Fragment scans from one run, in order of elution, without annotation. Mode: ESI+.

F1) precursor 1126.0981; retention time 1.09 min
m/z (Th),I
188.0699,0.38
199.0910,0.05
205.0965,1.00
206.1009,0.18
222.9286,0.03
289.1827,0.04
323.2285,0.03
511.2068,0.02
558.1252,0.02
619.0128,0.03
626.0540,0.03
677.9677,0.04
709.1971,0.02
871.5307,0.03
922.0076,0.17
922.9207,0.03
923.0062,0.02
944.0362,0.02
1030.9418,0.02

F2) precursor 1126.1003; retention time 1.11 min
m/z (Th),I
170.0565,0.03
188.0712,0.53
189.0696,0.12
205.0956,1.00
206.0962,0.15
207.0703,0.04
207.1084,0.05
209.1141,0.03
216.9814,0.03
383.0957,0.03
575.9330,0.02
677.9739,0.04
758.9478,0.02
789.9769,0.04
791.0072,0.02
922.0061,0.25
922.9984,0.05
924.0125,0.03
943.9734,0.03
944.0661,0.03
944.9909,0.03
958.6428,0.02

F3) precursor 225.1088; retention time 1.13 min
m/z (Th),I
120.0412,0.19
134.0896,0.21
167.0339,0.12
168.1495,0.13
207.1421,0.20
208.0461,0.13
225.1107,1.00

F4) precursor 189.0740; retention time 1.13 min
m/z (Th),I
110.0718,0.38
118.0715,0.32
119.0590,0.22
121.9641,0.16
142.9796,0.21
144.0738,0.06
146.0628,1.00
147.0691,0.49
162.0044,0.22
170.0578,0.21
170.1550,0.27
171.1005,0.31
171.1129,0.33

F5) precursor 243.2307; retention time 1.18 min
m/z (Th),I
89.0582,0.19
101.0641,0.24
107.0811,0.23
183.0974,0.37
207.1333,0.15
219.1895,0.15
224.1224,0.12
225.1423,0.19
234.9877,0.19
243.2329,1.00

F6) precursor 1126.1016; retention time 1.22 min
m/z (Th),I
188.0708,0.40
189.0782,0.04
201.1275,0.03
205.0977,1.00
206.0985,0.11
207.0628,0.03
207.1024,0.02
209.1151,0.04
268.9290,0.03
283.1599,0.03
339.9355,0.02
453.9374,0.03
490.8848,0.02
501.1509,0.03
584.8327,0.04
644.0265,0.03
677.9719,0.04
922.0074,0.36
923.0209,0.06
924.9848,0.03
944.0184,0.05

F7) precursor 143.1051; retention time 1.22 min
m/z (Th),I
115.0720,0.13
125.0960,0.29
143.1032,1.00

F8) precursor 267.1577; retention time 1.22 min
m/z (Th),I
149.0942,0.08
183.1066,0.18
191.1744,0.11
209.1175,0.10
245.0961,0.05
249.1395,0.07
251.1900,0.06
251.2279,0.04
255.9693,0.06
267.1542,1.00

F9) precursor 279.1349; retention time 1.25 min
m/z (Th),I
116.0663,0.84
144.1088,1.00
167.1397,0.98
205.0828,0.73
233.1344,0.89
237.0574,0.81
245.2346,0.51
263.0905,0.32
263.1093,0.56
277.0999,0.57
277.2218,0.98

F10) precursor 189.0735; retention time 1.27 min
m/z (Th),I
101.0927,0.31
118.0651,0.30
125.0907,0.28
144.0786,0.70
146.0585,1.00
155.0982,0.18
167.0531,0.39
189.0767,0.31

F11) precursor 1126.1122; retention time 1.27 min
m/z (Th),I
132.0820,0.03
146.0626,0.05
159.0933,0.04
170.0541,0.03
188.0705,0.58
189.0717,0.03
205.0968,1.00
206.1003,0.23
225.1014,0.03
238.9531,0.03
261.0513,0.03
342.9268,0.02
424.6895,0.02
458.9910,0.02
496.9915,0.04
563.9644,0.04
610.9802,0.02
628.6069,0.04
677.9786,0.03
762.9880,0.02
922.0054,0.26
923.0237,0.08

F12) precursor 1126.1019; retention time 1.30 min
m/z (Th),I
146.0658,0.02
170.0591,0.02
188.0694,0.37
199.0822,0.03
205.0973,1.00
206.1030,0.14
208.0971,0.03
209.0784,0.03
253.1123,0.03
410.0069,0.02
789.9905,0.03
790.9729,0.02
922.0219,0.24
923.0028,0.03

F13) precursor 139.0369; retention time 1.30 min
m/z (Th),I
95.0590,0.16
139.0351,1.00

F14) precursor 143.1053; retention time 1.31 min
m/z (Th),I
82.0764,0.34
85.0635,0.29
97.9646,0.35
107.0844,0.30
125.0978,0.47
143.1022,1.00

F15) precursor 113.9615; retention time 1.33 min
m/z (Th),I
96.8625,0.26
113.9605,1.00

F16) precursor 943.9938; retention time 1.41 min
m/z (Th),I
265.0433,0.06
269.1445,0.02
290.0740,0.04
392.9946,0.05
399.4437,0.08
411.9543,0.06
457.2896,0.08
487.1083,0.08
518.1404,0.04
620.0192,0.03
635.8967,0.04
641.7957,0.04
656.2681,0.04
664.0353,0.04
717.5549,0.01
719.8358,0.03
892.8203,0.11
927.0694,0.01
943.9995,1.00

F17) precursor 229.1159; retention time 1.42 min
m/z (Th),I
84.0439,0.43
86.0939,0.49
103.0780,0.19
109.0973,0.20
116.0723,0.98
118.0821,0.42
119.0895,0.22
137.0933,0.21
141.9528,0.25
149.0559,0.10
183.1120,0.66
193.0131,0.25
204.9679,0.23
223.1013,0.23
229.1195,1.00

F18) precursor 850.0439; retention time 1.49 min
m/z (Th),I
171.9961,0.07
227.1013,0.08
227.9204,0.08
231.1817,0.08
232.9241,0.08
245.9420,0.11
292.9970,0.06
297.9285,0.07
304.9775,0.10
340.9171,0.10
411.9474,0.12
436.9428,0.07
543.9789,0.10
563.9697,0.07
643.2140,0.06
655.9655,0.14
675.9724,0.08
677.1080,0.07
678.9657,0.06
808.0026,1.00
809.0076,0.41
850.0468,0.36

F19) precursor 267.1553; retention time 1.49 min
m/z (Th),I
100.0458,0.07
111.1178,0.06
163.1065,0.07
183.1008,0.06
199.0703,0.11
205.1044,0.09
207.1146,0.08
216.9846,0.06
225.0732,0.08
249.0929,0.07
249.1462,0.18
251.1537,0.07
251.2358,0.10
267.1543,1.00

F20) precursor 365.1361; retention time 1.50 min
m/z (Th),I
97.0644,0.13
137.0614,0.17
167.0695,0.11
183.0985,0.10
188.0770,0.26
189.0710,0.16
205.0967,0.13
223.1037,0.09
242.0307,0.12
284.1399,0.05
296.1071,0.02
301.1782,0.03
323.1477,0.08
326.3476,0.08
337.1604,0.15
342.1628,0.08
357.1137,0.06
363.2395,0.08
365.1330,1.00

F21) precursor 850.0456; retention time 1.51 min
m/z (Th),I
227.1312,0.08
236.9560,0.08
243.9438,0.07
268.9212,0.07
274.9538,0.07
311.1469,0.08
319.9309,0.06
338.9438,0.07
340.9118,0.07
348.9773,0.08
357.9265,0.06
357.9525,0.07
383.0913,0.07
389.0022,0.06
431.9290,0.11
655.9630,0.11
675.9802,0.10
693.9888,0.06
807.9979,1.00
808.9681,0.08
809.0129,0.11
850.0465,0.43

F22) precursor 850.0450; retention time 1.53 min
m/z (Th),I
226.9084,0.10
228.9116,0.07
319.1090,0.08
339.9445,0.06
353.9641,0.07
359.9461,0.09
409.9664,0.08
411.9427,0.08
431.9523,0.06
462.0086,0.10
521.9432,0.07
583.9746,0.08
592.0286,0.06
622.8901,0.07
655.9756,0.06
675.9938,0.16
693.9940,0.07
807.9968,1.00
808.9803,0.13
809.0171,0.16
810.0278,0.07
850.0508,0.43

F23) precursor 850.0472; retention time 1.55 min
m/z (Th),I
217.0812,0.08
232.9222,0.10
256.9556,0.09
319.9359,0.08
329.9854,0.07
344.9339,0.10
391.9380,0.12
395.0446,0.06
451.9449,0.12
543.9639,0.11
559.0801,0.06
563.9743,0.06
616.0925,0.08
655.9728,0.07
656.9447,0.07
675.9745,0.26
807.9945,1.00
808.0691,0.10
808.1685,0.06
808.9908,0.34
809.0271,0.31
850.0551,0.49

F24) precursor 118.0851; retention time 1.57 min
m/z (Th),I
89.2886,0.05
118.0850,1.00

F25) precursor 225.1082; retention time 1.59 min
m/z (Th),I
110.1069,0.12
113.9648,0.13
125.0982,0.10
131.9723,0.11
151.1476,0.10
153.9999,0.19
159.9682,0.23
167.0729,0.13
168.8484,0.05
179.1119,0.15
182.9841,0.10
183.1022,0.16
206.1994,0.12
207.0943,0.23
216.9697,0.12
225.1058,1.00

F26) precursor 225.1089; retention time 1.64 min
m/z (Th),I
86.0968,0.11
107.0830,0.10
123.0446,0.05
127.1096,0.07
159.9648,0.08
184.9678,0.06
184.9866,0.07
191.1774,0.13
194.0957,0.05
207.1380,0.06
208.9520,0.08
209.1882,0.07
225.1064,1.00

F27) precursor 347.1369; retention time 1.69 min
m/z (Th),I
176.0905,0.10
185.0792,1.00
186.0826,0.29
293.2226,0.17
305.2452,0.11
317.1973,0.14
319.1559,0.18
328.1574,0.12
345.2068,0.05

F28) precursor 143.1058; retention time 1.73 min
m/z (Th),I
97.0629,1.00
97.9674,1.00
125.9694,0.54
131.9689,0.27

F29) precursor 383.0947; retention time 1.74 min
m/z (Th),I
181.0832,0.64
222.0779,0.15
223.0867,0.31
225.1094,0.18
225.2207,0.18
249.0780,0.15
253.1237,0.23
262.1033,0.15
312.1876,0.15
327.0580,0.05
343.1161,0.20
343.2066,0.14
360.2219,0.22
363.1873,0.09
381.1925,0.15
383.0939,1.00

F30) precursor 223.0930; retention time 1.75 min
m/z (Th),I
159.9757,0.13
182.9809,0.11
194.9962,0.10
200.9600,0.13
223.0899,1.00

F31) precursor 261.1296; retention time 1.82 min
m/z (Th),I
135.0536,0.03
191.0350,0.15
215.1504,0.22
259.1366,0.05
261.1332,1.00

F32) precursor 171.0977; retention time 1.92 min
m/z (Th),I
91.0542,0.07
99.0432,0.03
171.0997,1.00

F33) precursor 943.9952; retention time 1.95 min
m/z (Th),I
183.0252,0.05
223.0592,0.07
249.0301,0.06
365.2083,0.05
444.9087,0.08
445.1286,0.10
469.0974,0.03
496.9373,0.06
501.1630,0.07
520.0941,0.06
527.1642,0.07
645.0599,0.06
651.9789,0.10
851.0834,0.07
943.9954,1.00

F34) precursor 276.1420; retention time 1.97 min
m/z (Th),I
116.0321,0.91
159.0892,0.15
162.0388,0.90
163.0377,0.31
219.0397,0.36
231.1377,0.16
233.1322,0.21
235.2769,0.04
257.2387,0.11
258.1349,0.15
276.1432,1.00

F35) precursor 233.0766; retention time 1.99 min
m/z (Th),I
168.0399,0.05
176.9703,0.08
182.9777,0.07
199.1173,0.08
215.1360,0.17
216.0631,0.11
217.0595,0.10
218.0502,0.17
233.0788,1.00

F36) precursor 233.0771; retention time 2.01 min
m/z (Th),I
132.0954,0.21
139.0380,0.14
157.0883,0.13
180.1081,0.09
188.0486,0.12
216.0650,0.10
216.0877,0.09
233.0803,1.00

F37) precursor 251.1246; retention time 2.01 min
m/z (Th),I
121.1023,0.05
147.1167,0.04
163.0483,0.05
205.0855,0.05
209.9461,0.05
210.1131,0.07
221.0031,0.09
227.9732,0.06
236.0657,0.05
249.1382,0.05
251.1263,1.00

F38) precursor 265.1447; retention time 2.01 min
m/z (Th),I
89.0817,0.14
113.0561,0.13
120.0798,0.21
135.1092,0.09
157.0727,0.20
172.0914,0.13
183.1202,0.08
195.0663,0.09
204.1344,0.09
205.1190,0.10
215.0516,0.13
219.0134,0.12
223.0149,0.13
223.1002,0.12
231.1362,0.11
233.0692,0.15
247.0248,0.14
247.1321,0.23
249.1445,0.11
257.1571,0.20
263.1348,0.11
265.1436,1.00

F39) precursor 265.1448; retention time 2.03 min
m/z (Th),I
98.9702,0.17
117.0679,0.17
120.0813,0.68
121.0812,0.18
153.0934,0.21
161.1021,0.19
175.0822,0.17
179.2015,0.12
185.0723,0.14
201.1275,0.21
203.1063,0.17
208.0935,0.17
218.1077,0.15
223.0897,0.17
228.1203,0.14
231.1368,0.24
247.1264,0.19
250.1260,0.15
265.1458,1.00

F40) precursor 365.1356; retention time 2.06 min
m/z (Th),I
171.0992,0.14
179.1065,0.06
185.0851,0.19
193.0836,0.07
217.1251,0.04
219.1465,0.06
222.0536,0.06
253.0141,0.07
263.1030,0.05
319.1543,0.07
342.1652,0.06
348.0999,0.06
361.2229,0.07
363.1764,0.04
365.1357,1.00

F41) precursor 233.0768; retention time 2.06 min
m/z (Th),I
103.0415,0.09
173.0799,0.04
199.0994,0.08
209.0035,0.08
224.9734,0.04
226.1163,0.07
229.0440,0.07
233.0789,1.00

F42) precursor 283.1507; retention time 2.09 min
m/z (Th),I
129.0866,0.06
133.0863,0.06
139.0413,0.05
141.0875,0.04
149.1285,0.09
167.1034,0.04
170.0412,0.05
181.1202,0.05
181.1631,0.06
188.9886,0.08
193.0890,0.08
197.1500,0.04
225.0868,0.06
241.2214,0.06
243.2251,0.11
247.2392,0.12
264.0931,0.06
265.1371,0.05
266.1479,0.06
270.0845,0.05
281.1335,0.19
283.1481,1.00

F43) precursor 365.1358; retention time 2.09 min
m/z (Th),I
106.0517,0.17
120.0791,0.13
151.0714,0.17
167.0727,0.42
185.1264,0.12
189.8082,0.05
194.0353,0.12
201.0680,0.09
209.0778,0.11
220.1163,0.14
231.0818,0.19
251.0502,0.13
251.2058,0.05
309.1805,0.14
319.1918,0.22
333.1569,0.15
349.1971,0.09
363.1514,0.21
363.2236,0.24
365.1345,1.00

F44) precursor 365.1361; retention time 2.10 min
m/z (Th),I
117.0900,0.17
180.0787,0.15
181.0483,0.14
183.0587,0.17
185.1155,0.17
190.0771,0.15
195.0732,0.19
195.9948,0.14
209.0838,0.27
232.1173,0.16
265.1379,0.13
267.1515,0.14
282.0666,0.15
313.0249,0.16
334.1232,0.14
342.1797,0.17
345.0622,0.13
345.1564,0.16
363.1726,0.16
363.2450,0.14
363.2775,0.18
365.1371,1.00

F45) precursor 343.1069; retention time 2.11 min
m/z (Th),I
105.0301,0.24
134.0896,0.13
163.0739,1.00
165.0523,0.29
171.0993,0.42
177.1073,0.12
181.0511,0.32
183.0617,0.25
183.1015,0.12
184.0982,0.13
185.1269,0.21
190.0739,0.17
193.0425,0.30
199.0641,0.12
211.0747,0.20
214.1181,0.12
223.0436,0.13
239.0640,0.23
273.1597,0.12
285.1074,0.21
319.0545,0.20
341.1169,0.15

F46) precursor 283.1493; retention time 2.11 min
m/z (Th),I
109.0589,0.07
116.0717,0.09
137.0556,0.07
149.1312,0.07
151.0347,0.07
155.1097,0.09
166.1707,0.06
169.1030,0.07
177.0479,0.06
189.0890,0.05
207.0978,0.08
223.0968,0.06
225.2155,0.05
238.1205,0.08
241.0878,0.07
243.2345,0.13
247.2491,0.07
262.2455,0.07
264.0882,0.06
264.2417,0.08
265.1364,0.12
283.1503,1.00

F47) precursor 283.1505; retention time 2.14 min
m/z (Th),I
98.9729,0.15
99.0411,0.12
101.0580,0.18
111.0811,0.12
147.0926,0.19
167.0669,0.13
186.1136,0.16
204.9959,0.30
205.1171,0.17
207.1179,0.13
224.2421,0.13
225.0990,0.14
225.2195,0.16
243.2336,0.26
246.2345,0.12
247.2477,0.14
261.2554,0.12
265.1450,0.14
265.2551,0.14
276.1042,0.17
281.2395,0.13
283.1494,1.00

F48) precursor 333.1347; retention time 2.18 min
m/z (Th),I
107.0846,0.12
120.0812,0.12
122.0933,0.15
133.0268,0.13
137.0568,0.57
138.0627,0.11
149.0596,0.52
167.0726,1.00
169.0833,0.11
173.1204,0.25
183.0728,0.18
188.0634,0.14
189.0662,0.12
189.0853,0.15
201.1170,0.12
205.1340,0.11
213.1074,0.13
287.1069,0.13
299.1221,0.15
313.1958,0.13
315.1349,0.13
316.1877,0.13

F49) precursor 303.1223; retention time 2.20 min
m/z (Th),I
98.0662,0.05
129.1021,0.10
137.0602,1.00
138.0617,0.27
162.0816,0.13
167.0276,0.10
180.0536,0.11
183.1018,0.08
185.0846,0.14
187.0722,0.07
190.0269,0.08
202.9996,0.08
205.0990,0.06
207.1401,0.12
216.0230,0.09
238.1181,0.08
241.0782,0.10
254.0856,0.09
256.1288,0.10
268.1490,0.09
284.1462,0.08
285.1272,0.15

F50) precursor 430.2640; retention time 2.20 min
m/z (Th),I
89.0560,0.26
133.0589,0.22
148.0570,0.19
176.0793,0.27
185.1243,0.33
186.0815,0.18
230.1215,0.20
241.0634,0.20
245.0474,0.33
246.1417,1.00
252.1556,0.25
253.0052,0.30
253.1878,0.22
254.1024,0.30
290.1099,0.20
314.1906,0.20
324.1828,0.20
343.0640,0.22
413.1597,0.21
415.1792,0.21
428.1321,0.62
430.2581,0.43

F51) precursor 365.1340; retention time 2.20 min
m/z (Th),I
167.0681,0.32
171.1135,0.09
175.1408,0.13
176.0546,0.09
184.0780,0.11
185.0790,0.08
197.1224,0.09
219.1320,0.08
233.0944,0.10
233.1618,0.10
249.0711,0.11
259.1361,0.07
280.0025,0.08
281.0863,0.13
287.0648,0.12
320.1466,0.09
333.1297,0.08
347.1341,0.10
347.3175,0.17
363.1949,0.08
363.2311,0.08
365.1367,1.00

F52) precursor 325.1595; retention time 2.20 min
m/z (Th),I
149.0965,0.10
162.0623,0.07
167.0697,0.09
177.1614,0.11
179.0567,0.08
188.0721,0.07
207.1036,0.06
239.1273,0.12
241.1016,0.08
269.9757,0.06
277.0744,0.06
279.2260,0.06
280.1584,0.09
281.9024,0.11
285.2787,0.09
296.9840,0.06
303.2017,0.10
309.1631,0.06
323.0998,0.09
323.1408,0.18
323.1778,0.14
325.1569,1.00

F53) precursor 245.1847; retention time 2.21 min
m/z (Th),I
97.0599,0.14
145.1110,0.24
154.0567,0.14
163.0738,0.14
181.0998,0.10
203.0714,0.14
209.1170,0.21
211.1331,0.11
229.1067,0.12
234.9907,0.12
243.1086,0.13
245.1814,1.00

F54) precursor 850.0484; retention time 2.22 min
m/z (Th),I
207.0633,0.08
223.9352,0.07
225.9252,0.08
227.9289,0.07
245.9348,0.10
247.0203,0.09
284.9363,0.08
328.0066,0.07
335.0219,0.07
351.0617,0.07
353.0829,0.10
379.9941,0.07
471.1060,0.07
480.0009,0.08
487.2008,0.07
501.1549,0.36
513.1636,0.07
523.9584,0.07
807.9995,1.00
808.9979,0.17
811.0316,0.07
850.0485,0.58

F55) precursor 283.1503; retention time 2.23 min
m/z (Th),I
95.0864,0.05
99.0424,0.08
111.1144,0.03
119.0039,0.03
123.0766,0.04
132.0109,0.06
137.0983,0.04
166.0634,0.03
187.0022,0.03
189.1326,0.06
193.0282,0.05
221.0985,0.06
223.0856,0.04
241.1226,0.06
243.2376,0.06
247.1293,0.06
249.0562,0.03
263.0968,0.04
264.0956,0.05
265.1426,0.09
281.1252,0.07
283.1506,1.00

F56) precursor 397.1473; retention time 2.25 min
m/z (Th),I
106.0474,0.28
139.0449,0.29
154.0664,0.37
178.0845,0.34
185.0805,0.32
209.0783,0.61
210.1061,0.29
211.0926,0.33
213.0198,0.29
235.0891,0.61
239.0932,0.29
239.1239,0.33
244.0607,0.37
291.0760,0.29
304.1276,0.30
310.1735,0.33
345.1313,0.30
352.1848,1.00
379.1945,0.57
379.2571,0.43
395.2116,0.90
397.1479,0.57

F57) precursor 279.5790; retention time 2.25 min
m/z (Th),I
179.0226,0.42
179.0661,0.52
181.1077,0.57
185.0810,0.94
187.0723,0.42
189.0517,0.45
197.0809,1.00
202.0640,0.45
207.0171,0.82
208.0696,0.45
221.0076,0.53
221.0495,0.51
225.1433,0.43
234.0847,0.48
235.0969,0.56
243.1151,0.46
251.0998,0.44
253.0660,0.49
259.0448,0.48
259.0658,0.60
263.0994,0.71
268.0757,0.53

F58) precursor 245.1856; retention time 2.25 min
m/z (Th),I
85.0438,0.16
86.0956,0.49
95.0448,0.14
127.8766,0.22
147.1145,0.30
163.1053,0.18
168.1000,0.20
175.1480,0.27
187.0933,0.04
198.1298,0.25
203.0660,0.27
208.1372,0.09
209.1145,0.13
211.1282,0.20
217.0618,0.14
226.1650,0.06
240.8497,0.04
243.2493,0.12
245.1819,1.00

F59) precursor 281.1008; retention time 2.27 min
m/z (Th),I
111.1138,0.31
120.0913,0.29
127.0373,0.35
153.0489,0.36
154.0606,0.35
167.0646,0.28
170.9950,0.33
173.0653,0.35
185.0828,0.42
189.0839,0.35
208.0704,0.28
209.0862,0.70
219.1027,0.34
221.0194,0.39
251.1307,0.32
261.0305,0.33
263.1037,1.00
264.0979,0.51
265.1298,0.32
265.1557,0.36
279.1265,0.42
279.1994,0.30

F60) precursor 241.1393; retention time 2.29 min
m/z (Th),I
85.0670,0.11
99.0440,0.13
101.0510,0.05
132.1047,0.09
149.0883,0.11
153.0911,0.10
177.1303,0.10
197.1254,0.24
199.0531,0.10
205.1870,0.12
212.1519,0.09
232.9669,0.10
241.1361,1.00

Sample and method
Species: Homo sapiens
Instrument: maXis
Preparation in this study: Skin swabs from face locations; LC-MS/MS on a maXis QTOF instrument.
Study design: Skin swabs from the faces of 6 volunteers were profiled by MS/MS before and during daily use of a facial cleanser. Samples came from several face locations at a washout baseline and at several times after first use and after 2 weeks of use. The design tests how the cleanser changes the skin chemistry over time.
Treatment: Colgate facial cleanser
Material: facial skin swab
Time: day 1, 0 hours after first use
Project: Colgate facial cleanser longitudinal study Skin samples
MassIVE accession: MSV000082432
